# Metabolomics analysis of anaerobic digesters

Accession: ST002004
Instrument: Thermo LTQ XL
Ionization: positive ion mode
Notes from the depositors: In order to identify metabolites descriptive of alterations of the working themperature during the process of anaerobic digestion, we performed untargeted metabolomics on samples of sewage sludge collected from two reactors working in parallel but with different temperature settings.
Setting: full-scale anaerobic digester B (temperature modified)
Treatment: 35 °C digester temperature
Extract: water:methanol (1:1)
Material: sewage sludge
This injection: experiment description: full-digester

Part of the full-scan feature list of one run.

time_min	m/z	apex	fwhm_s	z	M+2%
13.43	546.398	1.3e4	12	-	-
13.43	182.031	1.1e4	15	-	-
13.46	118.086	3.6e4	90	-	-
13.46	672.173	1.5e4	31	-	-
13.46	611.354	1.1e4	10	-	-
13.47	104.992	3.6e5	4	-	-
13.47	309.098	2.9e4	12	-	-
13.47	364.091	2.1e4	25	-	-
13.47	508.331	1.4e4	51	-	-
13.47	261.130	1.0e4	7	-	-
13.49	165.109	2.3e5	31	-	-
13.49	192.141	1.0e5	66	-	-
13.49	268.097	3.1e4	10	-	-
13.49	112.895	2.4e4	27	-	-
13.49	284.084	1.5e4	45	-	-
13.49	370.294	1.4e4	16	-	-
13.50	167.109	1.1e4	4	-	-
13.50	207.158	9.3e3	9	-	-
13.50	59.067	8.6e3	20	-	-
13.52	131.117	9.4e4	16	-	-
13.52	98.975	3.2e4	4	-	-
13.53	180.978	3.6e5	41	-	-
13.53	164.120	1.4e4	12	-	-
13.53	197.955	1.0e4	9	-	-
13.53	117.113	1.0e4	23	-	-
13.55	384.081	4.6e4	35	-	-
13.55	268.098	3.8e4	8	-	-
13.55	200.018	3.4e4	11	-	-
13.55	693.936	1.2e4	8	-	-
13.56	105.042	4.3e4	4	-	-
13.56	420.970	1.8e4	19	-	-
13.56	436.944	1.7e4	33	-	-
13.56	109.075	8.6e3	20	-	-
13.58	200.026	4.0e4	20	-	-
13.59	118.086	2.5e4	12	-	-
13.59	60.063	2.4e4	12	-	-
13.61	241.528	2.0e4	10	-	-
13.61	288.117	1.6e4	21	-	-
13.61	61.047	1.1e4	30	-	-
13.61	324.061	8.6e3	10	-	-
13.61	159.015	8.6e3	11	-	-
13.62	309.098	3.0e4	6	-	-
13.62	256.949	1.3e4	6	-	-
13.62	167.109	9.0e3	6	-	-
13.62	193.144	8.9e3	6	-	-
13.62	201.020	8.7e3	9	-	-
13.64	278.955	8.4e4	44	-	-
13.64	98.975	3.9e4	16	-	-
13.64	105.042	3.4e4	18	-	-
13.64	546.398	1.4e4	9	-	-
13.64	139.999	9.3e3	15	-	-
13.65	338.967	9.9e4	50	1	-
13.65	222.004	8.6e4	56	-	-
13.65	391.283	1.3e4	22	-	-
13.67	240.999	1.2e5	42	-	-
13.67	286.119	4.0e4	23	-	-
13.67	164.079	1.8e4	27	-	-
13.67	166.113	1.5e4	35	-	-
13.67	164.140	1.4e4	23	-	-
13.67	213.934	1.4e4	12	-	-
13.67	694.187	1.4e4	5	-	-
13.67	611.354	8.7e3	10	-	-
13.68	196.952	3.6e5	39	-	-
13.68	326.067	2.4e4	43	-	-
13.68	286.108	2.0e4	12	-	-
13.68	158.984	1.8e4	9	-	-
13.68	180.987	1.2e4	19	-	-
13.68	98.965	9.6e3	24	-	-
13.68	306.263	8.9e3	10	-	-
13.70	240.015	2.3e4	14	-	-
13.70	158.985	1.7e4	30	-	-
13.70	309.098	1.6e4	4	-	-
13.70	358.011	1.4e4	25	-	-
13.70	305.087	1.2e4	16	-	-
13.70	376.932	1.1e4	12	-	-
13.70	193.142	1.1e4	10	-	-
13.71	279.159	2.1e4	35	-	-
13.73	260.196	8.7e3	12	-	-
13.74	197.955	1.5e4	20	-	-
13.74	496.955	1.4e4	30	-	-
13.74	558.956	1.1e4	7	-	-
13.74	200.012	1.1e4	12	-	-
13.76	261.047	9.9e3	19	-	-
13.77	158.996	3.6e5	7	-	-
13.77	309.098	1.8e4	26	-	-
13.77	131.162	8.3e3	5	-	-
13.78	298.994	1.1e4	30	-	-
13.78	139.989	1.1e4	36	-	-
13.78	181.981	9.4e3	16	-	-
13.78	98.000	9.0e3	11	-	-
13.78	305.156	8.8e3	6	-	-
13.80	146.094	2.5e4	4	-	-
13.80	77.071	2.3e4	35	-	-
13.80	192.052	1.3e4	10	-	-
13.80	164.140	1.3e4	5	-	-
13.80	139.991	9.6e3	16	-	-
13.81	325.072	2.4e4	9	-	-
13.81	165.115	1.2e4	10	-	-
13.81	199.180	8.8e3	43	-	-
13.83	151.096	1.2e4	26	-	-
13.83	61.047	1.0e4	9	-	-
13.84	268.097	2.3e4	16	-	-
13.84	551.353	1.3e4	40	-	-
13.84	683.180	1.1e4	7	-	-
13.84	449.216	1.1e4	12	-	-
13.84	213.934	1.1e4	7	-	-
13.84	420.280	9.6e3	6	-	-
13.84	168.122	8.5e3	14	-	-
13.86	98.975	3.0e4	4	-	-
13.87	502.372	1.9e4	8	-	-
13.87	217.104	1.1e4	13	-	-
13.89	508.331	1.1e4	20	-	-
13.90	202.027	2.2e4	34	-	-
13.90	288.117	2.0e4	4	-	-
13.90	391.284	1.5e4	33	-	-
13.90	124.086	1.5e4	9	-	-
13.90	243.287	9.9e3	33	-	-
13.90	289.113	9.8e3	13	-	-
13.90	301.983	8.8e3	13	-	-
13.92	130.158	9.7e4	71	-	-
13.92	242.087	1.9e4	28	-	-
13.93	165.109	2.7e5	18	-	-
13.93	98.975	3.5e4	6	-	-
13.95	286.118	3.5e4	4	-	-
13.95	117.113	1.3e4	18	-	-
13.96	81.520	1.4e4	31	-	-
13.96	611.354	1.3e4	30	-	-
13.96	704.942	1.2e4	14	-	-
13.98	123.091	3.8e5	75	-	-
13.98	118.086	2.5e4	34	-	-
13.98	167.110	1.1e4	12	-	-
13.98	146.099	1.1e4	9	-	-
13.98	158.000	9.2e3	7	-	-
13.99	325.072	2.4e4	9	-	-
13.99	96.921	1.7e4	19	-	-
13.99	576.766	8.4e3	10	-	-
14.01	268.097	2.7e4	22	-	-
14.01	98.975	1.9e4	5	-	-
14.01	576.566	1.5e4	8	-	-
14.01	60.045	1.2e4	6	-	-
14.01	83.060	8.5e3	13	-	-
14.02	165.109	2.3e5	6	-	-
14.02	105.042	2.8e4	45	-	-
14.07	164.049	1.8e4	172	-	-
14.07	181.981	1.1e4	12	-	-
14.08	158.986	1.8e4	8	-	-
14.08	727.457	1.6e4	8	-	-
14.08	705.193	9.4e3	13	-	-
14.08	524.305	9.4e3	23	-	-
14.08	202.969	9.3e3	8	-	-
14.08	576.366	8.7e3	9	-	-
14.10	370.294	1.3e4	18	-	-
14.10	716.198	1.2e4	12	-	-
14.11	286.108	2.5e4	28	-	-
14.11	104.106	2.1e4	7	-	-
14.11	200.028	1.7e4	7	-	-
14.11	277.477	1.4e4	20	-	-
14.11	223.010	1.2e4	12	-	-
14.11	256.939	1.1e4	11	-	-
14.13	256.945	1.1e4	20	-	-
14.13	124.095	9.9e3	6	-	-
14.16	105.042	3.6e4	21	-	-
14.16	98.975	2.8e4	12	-	-
14.16	96.921	1.7e4	28	-	-
14.16	213.934	1.7e4	28	-	-
14.16	207.158	1.2e4	27	-	-
14.16	585.370	1.2e4	12	-	-
14.16	594.577	1.1e4	7	-	-
14.17	309.098	1.6e4	19	-	-
14.17	139.991	1.4e4	12	-	-
14.17	146.099	1.1e4	15	-	-
14.17	594.176	1.0e4	15	-	-
14.17	306.263	8.8e3	17	-	-
14.18	241.528	2.1e4	16	-	-
14.20	286.120	2.7e4	6	-	-
14.20	325.073	2.2e4	14	-	-
14.20	274.273	1.0e4	17	-	-
14.21	74.096	1.1e5	61	-	-
14.21	158.985	2.1e4	20	-	-
14.21	114.091	1.7e4	12	-	-
14.21	150.094	1.7e4	34	-	-
14.21	326.068	1.7e4	14	-	-
14.21	420.971	1.2e4	7	-	-
14.21	146.980	1.2e4	19	-	-
14.21	98.000	1.2e4	44	-	-
14.21	197.960	1.0e4	57	-	-
14.23	200.015	1.8e4	7	-	-
14.23	193.142	1.1e4	17	-	-
14.23	139.992	1.1e4	12	-	-
14.23	90.525	1.0e4	10	-	-
14.23	201.019	8.3e3	6	-	-
14.24	164.122	9.3e3	8	-	-
14.24	217.104	8.7e3	12	-	-
14.26	98.975	3.8e4	9	-	-
14.26	256.951	1.4e4	19	-	-
14.26	151.096	1.2e4	15	-	-
14.27	737.962	1.4e4	10	-	-
14.27	197.955	1.2e4	11	-	-
14.29	158.012	2.5e5	55	-	-
14.29	218.996	2.2e4	27	-	-
14.29	146.093	2.0e4	8	-	-
14.29	167.109	1.1e4	8	-	-
14.29	594.379	8.3e3	10	-	-
14.30	199.001	1.5e4	54	-	-
14.30	261.047	1.0e4	8	-	-
14.32	287.116	9.6e4	9	-	-
14.32	184.064	1.1e4	13	-	-
14.33	186.042	4.1e4	17	-	-
14.33	322.990	2.3e4	24	-	-
14.33	398.976	1.8e4	29	-	-
14.35	201.072	4.6e4	16	-	-
14.35	142.034	3.0e4	18	-	-
14.35	585.172	9.6e3	4	-	-
14.36	183.061	1.9e5	15	1	13
14.36	164.106	6.7e4	12	-	-
14.36	164.140	1.3e4	15	-	-
14.36	284.011	1.2e4	14	-	-
14.36	181.981	9.4e3	7	-	-
14.36	60.057	8.2e3	9	-	-
14.38	165.109	2.7e5	19	-	-
14.38	202.055	7.6e4	18	1	12
14.38	301.008	5.6e4	22	-	-
14.38	185.046	3.7e4	14	-	-
14.38	286.119	3.2e4	6	-	-
14.38	225.071	1.6e4	6	-	-
14.38	256.949	1.5e4	36	-	-
14.38	158.000	1.1e4	19	-	-
14.38	524.305	1.1e4	7	-	-
14.38	289.113	1.0e4	9	-	-
14.38	256.939	9.8e3	9	-	-
14.39	123.091	3.5e5	4	-	-
14.39	165.050	1.5e5	18	1	-
14.39	183.047	3.8e4	12	-	-
14.39	124.024	2.7e4	20	-	-
14.39	266.036	1.1e4	10	-	-
14.39	222.026	9.6e3	9	-	-
14.41	282.013	7.9e4	23	-	-
14.41	300.024	2.3e4	11	-	-
14.41	203.040	1.6e4	19	-	-
14.41	546.399	1.3e4	19	-	-
14.41	206.027	1.2e4	16	-	-
14.42	325.072	1.7e4	8	-	-
14.42	180.974	1.5e4	12	-	-
14.42	165.000	1.4e4	15	-	-
14.44	225.072	1.4e4	16	-	-
14.44	202.969	1.1e4	9	-	-
14.45	370.295	1.4e4	6	-	-
14.47	158.012	2.8e5	4	-	-
14.47	165.109	2.8e5	6	-	-
14.47	200.026	4.2e4	34	-	-
14.47	124.024	1.6e4	7	-	-
14.47	167.048	1.5e4	20	-	-
14.47	223.010	1.0e4	12	-	-
14.48	98.975	4.6e4	12	-	-
14.48	166.116	1.1e4	8	-	-
14.50	240.986	1.7e4	30	-	-
14.51	123.091	3.4e5	6	-	-
14.51	164.113	8.4e4	12	-	-
14.51	200.018	3.2e4	6	-	-
14.51	286.120	1.7e4	11	-	-
14.51	104.107	1.4e4	43	-	-
14.51	60.045	1.0e4	13	-	-
14.53	164.106	6.1e4	4	-	-
14.53	458.349	2.0e4	12	-	-
14.53	325.073	1.7e4	6	-	-
14.53	268.103	1.5e4	35	-	-
14.54	146.093	2.4e4	7	-	-
14.54	594.177	1.6e4	14	-	-
14.54	260.957	1.3e4	28	-	-
14.54	175.118	1.0e4	24	-	-
14.54	749.470	9.1e3	11	-	-
14.54	342.034	9.0e3	10	-	-
14.55	104.992	2.4e4	5	-	-
14.55	257.967	1.4e4	29	-	-
14.55	391.284	1.2e4	13	-	-
14.55	143.018	1.0e4	20	-	-
14.55	306.263	9.1e3	6	-	-
14.55	109.076	8.4e3	10	-	-
14.58	611.988	2.2e4	12	-	-
14.58	602.981	1.9e4	12	-	-
14.58	200.011	1.2e4	11	-	-
14.60	77.071	2.3e4	45	-	-
14.60	200.042	1.7e4	26	-	-
14.60	223.010	1.1e4	4	-	-
14.61	139.991	1.5e4	12	-	-
14.61	158.994	9.8e3	8	-	-
14.61	760.728	9.4e3	8	-	-
14.63	158.012	3.7e5	10	-	-
14.63	166.106	1.6e5	92	-	-
14.63	146.094	2.4e4	7	-	-
14.63	164.099	1.6e4	13	-	-
14.63	213.934	1.5e4	22	-	-
14.63	181.025	1.1e4	10	-	-
14.63	199.982	8.3e3	20	-	-
14.64	204.015	7.6e4	70	-	-
14.64	455.347	1.4e4	45	-	-
14.64	219.013	1.1e4	7	-	-
14.64	339.971	9.3e3	8	-	-
14.66	164.106	6.5e4	11	-	-
14.66	192.052	1.4e4	11	-	-
14.66	200.063	9.7e3	11	-	-
14.66	181.031	9.3e3	6	-	-
14.67	277.477	2.7e4	7	-	-
14.69	287.116	8.3e4	20	-	-
14.69	256.954	1.5e4	14	-	-
14.70	98.975	7.1e4	13	-	-
14.70	146.099	1.7e4	8	-	-
14.70	228.493	1.4e4	9	-	-
14.70	259.060	1.2e4	22	-	-
14.70	473.990	8.7e3	7	-	-
14.72	377.006	4.6e4	51	-	-
14.72	241.528	3.3e4	7	-	-
14.72	90.525	2.2e4	22	-	-
14.72	143.994	1.3e4	57	-	-
14.73	201.026	3.2e5	61	-	-
14.73	200.029	2.4e4	14	-	-
14.73	208.013	1.1e4	7	-	-
14.73	167.110	1.0e4	9	-	-
14.75	182.031	4.9e4	19	-	-
14.75	262.042	1.7e4	21	-	-
14.75	117.113	1.7e4	22	-	-
14.75	200.008	1.5e4	13	-	-
14.75	157.997	1.4e4	7	-	-
14.75	153.090	1.1e4	7	-	-
14.75	79.991	8.8e3	6	-	-
14.76	241.049	6.1e4	56	-	-
14.76	325.072	1.3e4	13	-	-
14.78	165.109	2.8e5	17	-	-
14.78	316.001	8.4e4	38	-	-
14.78	287.116	6.2e4	7	-	-
14.78	197.955	1.6e4	34	-	-
14.78	199.001	1.2e4	14	-	-
14.78	139.992	1.0e4	7	-	-
14.78	162.989	9.9e3	33	-	-
14.78	199.180	9.6e3	15	-	-
14.79	260.044	1.9e5	52	1	-
14.79	358.012	2.9e4	40	-	-
14.79	620.994	1.0e4	12	-	-
14.81	98.975	8.5e4	7	-	-
14.81	81.520	3.2e4	19	-	-
14.81	104.992	2.7e4	16	-	-
14.81	256.951	1.7e4	11	-	-
14.81	223.010	1.2e4	12	-	-
14.81	258.971	1.2e4	27	-	-
14.81	163.132	8.9e3	20	-	-
14.82	307.488	2.1e4	7	-	-
14.82	620.594	1.9e4	8	-	-
14.82	102.033	1.4e4	40	-	-
14.82	496.955	1.3e4	33	-	-
14.82	242.002	1.3e4	13	-	-
14.82	228.001	1.1e4	18	-	-
14.83	165.109	2.9e5	33	1	-
14.83	474.974	3.5e4	42	-	-
14.83	164.171	1.7e4	176	-	-
14.83	139.991	1.1e4	10	-	-
14.85	218.996	3.3e4	52	-	-
14.85	184.063	9.1e3	7	-	-
14.86	198.950	2.4e4	97	-	-
14.86	146.094	2.3e4	10	-	-
14.86	200.041	2.0e4	17	-	-
14.86	256.955	1.3e4	9	-	-
14.88	123.091	3.2e5	21	-	-
14.88	620.793	2.1e4	17	-	-
14.88	221.021	9.7e3	11	-	-
14.89	158.012	4.1e5	5	-	-
14.89	217.049	5.8e4	55	-	-
14.89	317.988	3.4e4	38	-	-
14.89	202.018	2.9e4	25	-	-
14.89	298.994	2.7e4	54	-	-
14.89	414.321	2.2e4	19	-	-
14.89	301.983	1.5e4	7	-	-
14.89	512.929	1.4e4	28	-	-
14.89	398.988	1.2e4	9	-	-
14.91	256.964	2.6e5	53	1	-
14.91	256.973	1.0e5	103	-	-
14.91	182.031	3.4e4	25	-	-
14.91	303.067	1.1e4	23	-	-
14.91	590.423	8.5e3	12	-	-
14.92	200.019	8.8e4	9	-	-
14.92	414.953	6.5e4	50	1	-
14.92	208.557	1.5e4	40	-	-
14.92	219.022	1.3e4	12	-	-
14.92	274.274	1.2e4	29	-	-
14.92	365.969	1.1e4	18	-	-
14.92	286.106	1.0e4	20	-	-
14.94	180.978	2.1e5	63	-	-
14.94	59.061	1.4e4	5	-	-
14.94	391.284	1.4e4	27	-	-
14.94	185.021	1.4e4	40	-	-
14.95	158.012	4.1e5	13	1	-
14.95	123.091	3.7e5	4	-	-
14.95	61.047	1.7e4	32	-	-
14.97	98.975	5.1e4	4	-	-
14.97	572.941	1.9e4	29	-	-
14.97	201.019	1.8e4	5	-	-
14.97	256.946	1.4e4	13	-	-
14.97	164.121	1.2e4	7	-	-
14.97	153.090	9.1e3	6	-	-
14.98	620.592	2.2e4	11	-	-
14.98	139.989	1.9e4	11	-	-
